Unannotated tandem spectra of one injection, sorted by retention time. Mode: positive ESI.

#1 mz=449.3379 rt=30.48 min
m/z | Int.
431.3194 | 999
393.0659 | 628
243.0689 | 473
389.2638 | 200
375.3296 | 123
255.1650 | 106
386.2049 | 101
141.0932 | 83
147.0197 | 83
432.4671 | 82
236.1039 | 81
390.4296 | 75
440.9630 | 72
395.0141 | 65
156.1729 | 64
421.4198 | 63
279.3439 | 61
408.2157 | 56
239.1570 | 53
185.1403 | 50
330.3928 | 48
282.2764 | 47

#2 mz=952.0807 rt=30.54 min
m/z | Int.
934.9154 | 999
613.3402 | 983
933.6558 | 414
687.5961 | 138
669.4831 | 123
893.5708 | 108
685.7618 | 97
595.4297 | 93
667.3743 | 91
832.6194 | 88
929.6913 | 80
688.5813 | 76
846.6860 | 76
686.7662 | 72
691.7646 | 70
692.7657 | 63
935.8424 | 63
549.4967 | 57
854.8234 | 55
287.0109 | 54
835.6560 | 54
647.5588 | 53

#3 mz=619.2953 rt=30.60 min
m/z | Int.
589.2956 | 999
563.2435 | 618
507.1881 | 122
417.2675 | 88
361.1403 | 58
473.3610 | 51
533.3002 | 44

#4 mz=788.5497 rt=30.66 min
m/z | Int.
513.3391 | 999
771.5721 | 832
313.2939 | 668
603.5513 | 452
184.0577 | 313
641.3607 | 269
770.5715 | 262
529.3248 | 229
504.2391 | 133
729.5800 | 129
690.5947 | 122
401.2793 | 92
744.4135 | 74
531.3373 | 67
731.4172 | 62
410.9111 | 54
728.2054 | 53
629.6980 | 45
388.3021 | 45
756.4912 | 43
676.5146 | 41
724.5474 | 41

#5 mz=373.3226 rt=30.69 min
m/z | Int.
261.1186 | 999
260.1306 | 728
243.0919 | 268
242.1444 | 204
128.9951 | 195
259.1011 | 163
147.0003 | 150
148.0522 | 102
149.0077 | 97
129.9856 | 92
355.2709 | 85
241.2447 | 84
131.0179 | 53
357.0849 | 35
187.0519 | 30

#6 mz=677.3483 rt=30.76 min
m/z | Int.
659.4194 | 999
645.5049 | 551
592.1687 | 551
633.1270 | 499
579.5796 | 445
660.3675 | 443
556.7762 | 337
617.5900 | 312
619.4224 | 310
616.8251 | 293
546.2220 | 270
635.7856 | 220
596.9479 | 219
350.7084 | 212
593.3134 | 210
505.4395 | 193
569.1572 | 186
371.1851 | 181
531.9437 | 180
435.3816 | 180
606.7577 | 177
430.2160 | 176

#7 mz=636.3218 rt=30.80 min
m/z | Int.
464.2272 | 999
538.3652 | 650
619.5253 | 405
618.4664 | 343
352.2319 | 326
593.2412 | 325
221.1378 | 268
558.1983 | 268
435.4000 | 264
556.6039 | 246
492.8267 | 201
581.3765 | 181
627.7239 | 156
554.3463 | 148
329.4042 | 139
559.5094 | 137
248.2699 | 135
578.1982 | 133
250.0211 | 130
576.4333 | 126
463.3906 | 122
377.3205 | 116

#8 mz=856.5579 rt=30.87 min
m/z | Int.
769.5837 | 999
771.6652 | 566
184.0494 | 448
638.4374 | 420
838.6475 | 326
671.5291 | 263
770.7274 | 209
824.1748 | 203
797.6992 | 161
715.6049 | 148
572.3270 | 141
836.6622 | 137
796.0574 | 127
831.7906 | 104
695.3983 | 97
557.2362 | 94
716.3254 | 90
798.5360 | 89
603.3572 | 88
611.4088 | 87
505.3209 | 86
848.9637 | 84

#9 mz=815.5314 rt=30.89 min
m/z | Int.
505.2356 | 999
797.7095 | 580
183.9989 | 303
431.2696 | 204
716.5800 | 170
798.6290 | 156
756.6389 | 139
555.6651 | 136
660.5198 | 133
755.5642 | 110
219.2062 | 96
630.5643 | 86
770.7303 | 86
481.3779 | 78
731.0050 | 65
455.2804 | 65
759.6221 | 64
715.6354 | 62
699.2976 | 59
728.3992 | 57
407.3313 | 56
539.4783 | 48

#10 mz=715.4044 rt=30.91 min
m/z | Int.
603.2780 | 999
659.3406 | 805
715.4036 | 617
547.2158 | 165

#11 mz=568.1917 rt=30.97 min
m/z | Int.
519.1511 | 999
371.0861 | 308
551.4229 | 104
550.5020 | 74
508.5231 | 31

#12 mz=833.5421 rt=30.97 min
m/z | Int.
163.1116 | 999
219.1741 | 759
107.0492 | 638
486.2231 | 237
498.2223 | 233
213.0906 | 163
592.2648 | 158
380.1808 | 121
184.0729 | 94
546.2587 | 66

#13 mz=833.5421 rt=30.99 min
m/z | Int.
592.2158 | 999
648.3207 | 936
704.2842 | 503
647.6052 | 190
746.5997 | 98
833.5305 | 96
773.7983 | 36
649.2383 | 33
219.1516 | 30

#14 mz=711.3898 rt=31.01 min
m/z | Int.
693.5695 | 999
653.4625 | 476
652.2677 | 465
692.6738 | 426
655.3486 | 381
675.4033 | 222
613.7062 | 193
679.7831 | 185
674.7683 | 172
676.9695 | 168
351.2669 | 143
519.4427 | 135
437.3257 | 133
511.4361 | 132
617.2841 | 127
669.4016 | 126
564.9736 | 123
637.4216 | 119
186.0267 | 117
667.3722 | 115
583.4030 | 115
623.9069 | 109

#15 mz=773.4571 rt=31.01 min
m/z | Int.
184.0729 | 999
185.0769 | 134
603.2701 | 30

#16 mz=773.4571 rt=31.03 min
m/z | Int.
184.0048 | 999
755.6644 | 717
756.6447 | 414
715.4592 | 387
714.4956 | 275
184.8825 | 232
560.3851 | 210
737.3441 | 203
717.6685 | 191
659.4106 | 176
743.4547 | 173
688.4122 | 166
763.5254 | 164
769.6056 | 161
635.4122 | 145
480.9357 | 138
568.5829 | 134
729.1832 | 121
397.2287 | 118
625.5870 | 116
771.3319 | 109
309.0056 | 108

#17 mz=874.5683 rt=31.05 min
m/z | Int.
856.8320 | 999
787.5199 | 925
689.6987 | 699
590.2100 | 397
815.4569 | 392
690.4589 | 351
789.0916 | 286
844.0758 | 177
309.2656 | 175
756.9155 | 167
537.1660 | 162
657.4850 | 158
814.2251 | 158
184.0030 | 156
287.1097 | 156
528.6210 | 154
838.5071 | 152
738.4952 | 152
818.5717 | 150
620.3579 | 146
816.8408 | 139
772.6815 | 139

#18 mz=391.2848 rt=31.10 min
m/z | Int.
279.1693 | 999
149.0110 | 843
261.1185 | 339
113.0974 | 273
167.0264 | 164
71.0721 | 79

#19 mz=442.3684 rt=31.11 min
m/z | Int.
369.2473 | 999
313.2110 | 935
425.3500 | 908
424.2244 | 856
383.1674 | 305
382.3565 | 274
271.2058 | 189
268.9928 | 173
386.1696 | 173
246.1554 | 168
365.3337 | 161
358.0306 | 128
283.1934 | 125
284.2652 | 121
322.2206 | 104
407.4310 | 104
163.1507 | 98
357.0887 | 93
396.3279 | 83
309.3203 | 82
174.1195 | 81
179.2038 | 81

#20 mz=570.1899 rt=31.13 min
m/z | Int.
521.1288 | 999
373.1083 | 220
509.4195 | 171
371.1419 | 134
553.4603 | 115
552.5316 | 83
372.2036 | 54
527.5182 | 43

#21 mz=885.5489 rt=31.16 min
m/z | Int.
184.0730 | 999
341.2466 | 388
341.3036 | 320
285.2208 | 192
625.5153 | 159
267.2130 | 105
286.9935 | 74
243.2113 | 69
564.8348 | 62
410.7717 | 59
363.3323 | 56
224.1010 | 56
624.1769 | 56
132.0266 | 53
277.7811 | 52
419.0727 | 52
264.0801 | 50
132.9457 | 50
459.3424 | 47
107.0189 | 47
152.0884 | 47
778.0410 | 47

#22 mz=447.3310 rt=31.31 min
m/z | Int.
447.3266 | 999
228.1497 | 189
432.3716 | 166
229.1051 | 123
289.0522 | 88
391.1757 | 79
429.3863 | 72
141.1257 | 60
241.2223 | 42
242.1924 | 29
307.1015 | 27
387.1230 | 27
431.2931 | 27
335.2033 | 24
215.0558 | 22
389.1785 | 16
405.2699 | 13
99.1107 | 11
415.2379 | 9
404.3221 | 8
385.4059 | 8
383.9307 | 8

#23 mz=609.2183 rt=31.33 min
m/z | Int.
591.4067 | 999
548.7912 | 940
600.1111 | 672
592.2399 | 519
549.4648 | 462
551.6039 | 425
581.9098 | 423
534.8182 | 413
427.4578 | 400
499.4608 | 375
435.3545 | 357
522.2194 | 346
488.3709 | 289
525.2969 | 288
590.4181 | 285
578.9795 | 280
546.6404 | 254
437.1345 | 246
415.2693 | 244
369.3618 | 234
199.1953 | 229
580.8771 | 227

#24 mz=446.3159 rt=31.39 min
m/z | Int.
446.3144 | 999
431.2914 | 220
228.1482 | 217
241.1560 | 58
405.7906 | 7

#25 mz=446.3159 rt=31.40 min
m/z | Int.
228.0960 | 999
431.2872 | 619
241.1330 | 220
432.3410 | 75
428.3057 | 63
429.4927 | 42
218.9772 | 32

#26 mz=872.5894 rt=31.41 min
m/z | Int.
184.0731 | 999
405.3163 | 131
446.3180 | 119
133.0848 | 108
722.6464 | 79
140.9574 | 74
106.8983 | 74
224.0978 | 73
523.3150 | 71
383.7047 | 68
832.3022 | 64
388.1706 | 63
494.6714 | 61
323.1455 | 59
107.9586 | 54

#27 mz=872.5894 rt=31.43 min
m/z | Int.
854.5654 | 999
687.7378 | 910
855.6437 | 561
813.5481 | 366
785.5978 | 353
841.6942 | 280
787.4683 | 236
587.3950 | 176
711.6866 | 155
830.5475 | 132
392.0428 | 126
654.7955 | 122
814.6096 | 118
826.6350 | 115
653.6016 | 108
670.9387 | 101
184.0370 | 100
837.0029 | 98
850.5635 | 94
828.4697 | 90
443.3618 | 83
611.6978 | 80

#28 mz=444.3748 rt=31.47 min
m/z | Int.
426.3328 | 999
427.3067 | 889
405.4149 | 597
359.0144 | 295
371.2594 | 212
435.9725 | 183
384.1980 | 168
370.1670 | 164
356.0318 | 163
325.3834 | 153
323.3314 | 136
386.2536 | 133
403.2986 | 110
316.1579 | 109
315.1517 | 109
368.1196 | 105
400.0905 | 103
389.4003 | 95
410.2079 | 91
310.3519 | 84
402.1727 | 80
385.1450 | 77

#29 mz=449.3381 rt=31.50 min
m/z | Int.
393.0769 | 999
449.3386 | 615
431.3216 | 353
243.0412 | 101
440.3233 | 60
432.1686 | 58
346.8741 | 55
388.9197 | 53
375.4018 | 50
404.9647 | 35
421.2849 | 34
391.2241 | 33
434.2383 | 32
413.1074 | 31

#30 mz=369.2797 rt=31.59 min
m/z | Int.
327.1293 | 999
351.2129 | 664
85.0361 | 540
267.2506 | 414
313.1964 | 318
324.3917 | 274
161.1079 | 251
281.1610 | 241
285.3029 | 195
233.2296 | 184
259.2097 | 180
215.1947 | 166
243.2438 | 153
352.2498 | 152
203.2192 | 147
175.1890 | 132
229.2415 | 129
273.2191 | 128
147.1004 | 128
189.2164 | 125
287.3218 | 119
309.2256 | 113

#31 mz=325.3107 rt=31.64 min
m/z | Int.
307.2551 | 999
257.2483 | 813
69.0948 | 424
235.2814 | 309
265.0331 | 287
253.2133 | 209
255.1704 | 118
289.2321 | 100
269.1688 | 84
297.0083 | 65
279.2115 | 64
175.0523 | 60
266.0414 | 58
165.1541 | 57
227.1270 | 56
215.2502 | 53
239.1888 | 53
267.0835 | 53
181.0896 | 47
295.0672 | 46
169.1159 | 45
139.1841 | 45

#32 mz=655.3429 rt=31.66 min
m/z | Int.
599.3578 | 999
598.2899 | 213
623.4269 | 51
543.2827 | 46

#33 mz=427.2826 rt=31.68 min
m/z | Int.
269.1452 | 999
287.1800 | 251
128.9533 | 110
409.2034 | 99
111.0626 | 43
410.3058 | 41
315.2916 | 33

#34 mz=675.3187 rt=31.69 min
m/z | Int.
675.3172 | 999
184.0730 | 329
469.1512 | 105
185.0766 | 37
563.2109 | 13
407.1953 | 13

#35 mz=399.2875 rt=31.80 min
m/z | Int.
399.2920 | 999
299.1299 | 776
381.1945 | 165
199.0621 | 149
255.1525 | 107
339.2316 | 28
273.1915 | 28
299.7433 | 23

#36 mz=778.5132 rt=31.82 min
m/z | Int.
778.5225 | 999
760.6133 | 290
637.6208 | 234
184.1112 | 144
719.6362 | 139
718.4760 | 125
735.5437 | 124
761.7202 | 115
560.3324 | 112
680.6460 | 101
610.2799 | 75
397.4120 | 72
655.6007 | 68
692.7084 | 67
750.4631 | 65
283.0642 | 53
403.3821 | 51
353.2824 | 49
553.4355 | 46
223.9524 | 45
653.5195 | 42
660.4454 | 41

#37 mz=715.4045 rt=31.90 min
m/z | Int.
603.2780 | 999
715.4034 | 671
659.3403 | 306
547.2159 | 161

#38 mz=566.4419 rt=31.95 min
m/z | Int.
369.3327 | 999
549.4741 | 313
548.3380 | 252
506.4805 | 92
531.4160 | 75
508.5898 | 59
522.2086 | 48
509.2780 | 34
557.7546 | 33
534.4471 | 31

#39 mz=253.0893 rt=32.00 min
m/z | Int.
210.9987 | 999
235.0786 | 948
194.9476 | 889
192.9930 | 625
176.9887 | 212
217.1964 | 203
168.9679 | 157
175.0503 | 88
236.0528 | 73
179.1777 | 64
196.0313 | 56
151.1430 | 49
155.0983 | 45
194.0532 | 39
123.0384 | 36
197.1429 | 32
141.0787 | 32

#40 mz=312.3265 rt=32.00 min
m/z | Int.
312.3262 | 999
253.8896 | 6
172.2057 | 6

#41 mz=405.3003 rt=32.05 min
m/z | Int.
247.0157 | 999
261.1492 | 860
289.0769 | 836
275.0467 | 789
141.0551 | 470
127.0840 | 393
148.9205 | 377
279.1784 | 339
387.2696 | 317
85.0984 | 295
113.0837 | 282
293.1228 | 256
99.0642 | 255
265.0335 | 239
307.2443 | 229
233.0598 | 84
347.2277 | 74
345.2491 | 66
388.3887 | 58
303.1992 | 57
287.9227 | 56
396.8420 | 39

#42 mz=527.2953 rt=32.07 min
m/z | Int.
289.1017 | 999
161.0628 | 765
395.2164 | 756
123.0473 | 482
259.0913 | 386
175.1147 | 343
321.1280 | 336
175.0784 | 270
143.0522 | 233
145.0678 | 222
527.2949 | 210
339.1539 | 174
105.0367 | 154
109.0316 | 123
357.1646 | 97
207.0237 | 77
307.1123 | 73
495.2693 | 70
91.0210 | 65
353.1330 | 65
177.0129 | 63
159.0207 | 61

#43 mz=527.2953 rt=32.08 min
m/z | Int.
289.0569 | 999
321.0662 | 990
395.1818 | 425
495.2509 | 272
413.2373 | 133
357.1345 | 117
439.2711 | 88
259.0410 | 63
509.3248 | 57
142.9803 | 36

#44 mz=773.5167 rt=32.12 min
m/z | Int.
184.0230 | 999
755.7028 | 866
714.5465 | 594
756.6680 | 360
185.0810 | 318
712.7279 | 227
737.3766 | 189
713.4802 | 185
551.1206 | 178
661.4915 | 174
741.6711 | 147
700.1650 | 146
664.4523 | 140
601.6254 | 140
553.4227 | 134
555.3646 | 132
607.4669 | 132
502.5142 | 129
414.4313 | 123
531.1255 | 122
655.4342 | 116
699.2469 | 116

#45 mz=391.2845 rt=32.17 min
m/z | Int.
279.1414 | 999
148.9815 | 842
113.0827 | 267
261.0901 | 225
166.9967 | 157
71.0918 | 63

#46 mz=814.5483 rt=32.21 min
m/z | Int.
184.0594 | 999
796.6191 | 683
754.7687 | 435
629.7275 | 385
756.5261 | 384
674.9497 | 321
797.5253 | 240
486.3198 | 229
669.4890 | 224
770.8164 | 219
778.5132 | 218
634.4099 | 211
339.6957 | 202
786.8346 | 193
715.3494 | 186
712.1420 | 178
727.4779 | 174
656.9689 | 164
431.0597 | 162
311.2632 | 160
768.8512 | 156
423.4263 | 155

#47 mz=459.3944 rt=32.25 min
m/z | Int.
403.2465 | 999
441.2078 | 439
442.4017 | 327
399.1610 | 241
450.9555 | 163
327.2445 | 122
339.3333 | 109
400.3420 | 106
418.3686 | 101
401.1133 | 88
423.4514 | 87
269.1026 | 83
149.0582 | 83
181.2075 | 80
233.2897 | 80
369.1610 | 79
432.2744 | 77
340.3623 | 72
374.2182 | 69
385.1983 | 67
429.4034 | 62
402.1858 | 57

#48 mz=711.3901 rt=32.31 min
m/z | Int.
653.5327 | 999
693.4935 | 883
652.8779 | 527
626.1284 | 490
692.4808 | 370
694.6577 | 345
667.0801 | 340
655.4221 | 314
591.5209 | 311
651.2697 | 258
613.6472 | 204
649.2592 | 204
668.7485 | 191
431.0720 | 175
385.1491 | 155
701.3855 | 148
656.3652 | 146
590.3651 | 146
577.3918 | 146
635.6920 | 146
461.4074 | 136
654.4399 | 134

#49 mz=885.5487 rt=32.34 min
m/z | Int.
184.0730 | 999
341.3050 | 423
341.2478 | 300
285.2215 | 224
625.5149 | 139
185.0766 | 93
675.1136 | 79
267.2109 | 76
860.5439 | 71
590.8705 | 59
438.8976 | 56
452.6892 | 56
139.8969 | 56
283.7371 | 56
416.4663 | 53
761.0983 | 52
438.2046 | 52
271.3245 | 51
369.0156 | 49

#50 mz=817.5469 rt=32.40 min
m/z | Int.
184.0729 | 999
235.1692 | 397
219.1734 | 255
217.1585 | 224
185.0777 | 127
380.2486 | 66
120.9655 | 58
381.2501 | 58
788.6694 | 49
562.4096 | 46
547.4536 | 45
145.1782 | 45
668.4904 | 43
171.9365 | 36
90.9990 | 36

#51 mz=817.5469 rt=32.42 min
m/z | Int.
817.5369 | 999
614.4364 | 347
799.6641 | 254
670.4930 | 247
800.9414 | 179
781.5785 | 172
481.2972 | 167
719.5945 | 165
599.5020 | 156
758.6313 | 153
645.6749 | 131
457.2665 | 127
217.1546 | 125
757.5022 | 119
507.3623 | 114
184.0773 | 100
483.2875 | 80
618.5540 | 77
628.9531 | 61
380.9249 | 59
450.3121 | 57
219.1761 | 57

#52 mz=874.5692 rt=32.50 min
m/z | Int.
789.4396 | 999
856.8444 | 425
689.8395 | 410
787.5411 | 366
838.4816 | 273
856.0563 | 251
857.8146 | 221
816.5220 | 204
865.2075 | 173
590.2654 | 168
815.6344 | 153
814.4583 | 134
697.3958 | 115
287.0242 | 91
834.2327 | 91
687.7894 | 91
785.0740 | 91
732.1061 | 87
728.4996 | 84
824.6260 | 77
485.2580 | 75
435.2620 | 75

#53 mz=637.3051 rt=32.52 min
m/z | Int.
581.2413 | 999
525.1791 | 916
393.0855 | 774
337.0233 | 754
184.0729 | 392
469.1165 | 246
147.1166 | 159
239.0464 | 115
185.0764 | 64
295.1101 | 53
637.3010 | 53

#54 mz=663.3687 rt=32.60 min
m/z | Int.
605.3141 | 999
495.2654 | 312
551.3275 | 185
527.2985 | 133
184.0734 | 88
399.1478 | 61
607.3909 | 55
439.2002 | 39

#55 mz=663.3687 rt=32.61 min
m/z | Int.
605.3652 | 999
607.4059 | 599
527.3931 | 243
551.3773 | 145
645.4174 | 138
617.5795 | 72
445.3110 | 52
603.3884 | 52
646.4466 | 49
644.5818 | 41
503.3588 | 40
579.0552 | 36
544.4106 | 35
620.7379 | 32
627.2428 | 32
577.9965 | 32
619.2712 | 31

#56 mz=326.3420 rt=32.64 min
m/z | Int.
326.3418 | 999
233.0361 | 11

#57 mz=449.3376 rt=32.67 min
m/z | Int.
393.0854 | 999
431.2705 | 657
389.1607 | 275
255.1127 | 225
371.1850 | 199
346.9014 | 160
364.0020 | 145
243.0540 | 143
365.0177 | 134
440.4459 | 133
407.2538 | 122
370.1911 | 117
295.2688 | 116
386.1436 | 101
361.1259 | 95
432.2867 | 94
413.3022 | 81
123.0940 | 81
408.3596 | 78
193.2455 | 68
391.2160 | 58
433.1279 | 57

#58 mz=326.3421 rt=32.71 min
m/z | Int.
326.3419 | 999
266.9890 | 16
266.0059 | 7
224.9794 | 6

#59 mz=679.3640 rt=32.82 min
m/z | Int.
184.0731 | 999
621.3102 | 350
133.0866 | 97
247.0464 | 81
495.5751 | 69
383.6865 | 65
607.3000 | 65
428.8352 | 64
400.8223 | 64
222.2663 | 63
190.7969 | 60
388.2712 | 58
400.2207 | 57
147.0137 | 57
307.7834 | 57
379.3464 | 56
381.9697 | 53

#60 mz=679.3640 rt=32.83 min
m/z | Int.
621.3497 | 999
662.5140 | 316
661.5396 | 195
619.5292 | 131
670.6011 | 94
559.2982 | 92
184.1564 | 83
660.7120 | 66
617.3210 | 61
644.2907 | 60
412.3155 | 54
590.0193 | 52
622.7287 | 51
541.0261 | 45
265.1753 | 44
455.5277 | 43
594.3478 | 42
618.4033 | 40
634.8951 | 39
643.1218 | 38
593.4483 | 36
567.4211 | 35

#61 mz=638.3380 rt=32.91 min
m/z | Int.
583.4056 | 999
622.4202 | 398
557.1799 | 232
582.1411 | 168
621.3917 | 136
553.5643 | 123
311.3479 | 115
595.0396 | 108
443.2060 | 76
499.2602 | 66
579.1589 | 66
554.2737 | 65
397.3652 | 64
579.8686 | 59
601.2933 | 52
603.6908 | 47
193.0898 | 42
460.2529 | 41
428.4543 | 41
321.1287 | 41
451.2961 | 39
618.8932 | 38

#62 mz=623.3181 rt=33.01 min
m/z | Int.
567.2847 | 999
511.2377 | 313
435.1696 | 220
434.1707 | 218
566.2690 | 215
510.2361 | 164
336.2086 | 109
433.1426 | 84
272.1653 | 74
335.1449 | 64
337.1781 | 62
273.1867 | 51
271.1804 | 45
243.1814 | 43
242.1531 | 42
241.1375 | 42
455.1998 | 34
378.1403 | 34
509.3551 | 31
454.1279 | 31

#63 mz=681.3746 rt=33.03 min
m/z | Int.
621.4009 | 999
622.5610 | 82
663.5840 | 64
501.6050 | 40
624.3776 | 35
649.9818 | 30

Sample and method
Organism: Homo sapiens
MS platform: LTQ Orbitrap Velos
This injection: treatment: mock infection; strain: Calu-3; extract: MPLEx chloroform/methanol, organic phase (lipids); time: 12 h; material: cultured lung cells, lipid extract; method: lipidomics LC-MS/MS, positive mode, C18 column, LTQ Orbitrap Velos
Title: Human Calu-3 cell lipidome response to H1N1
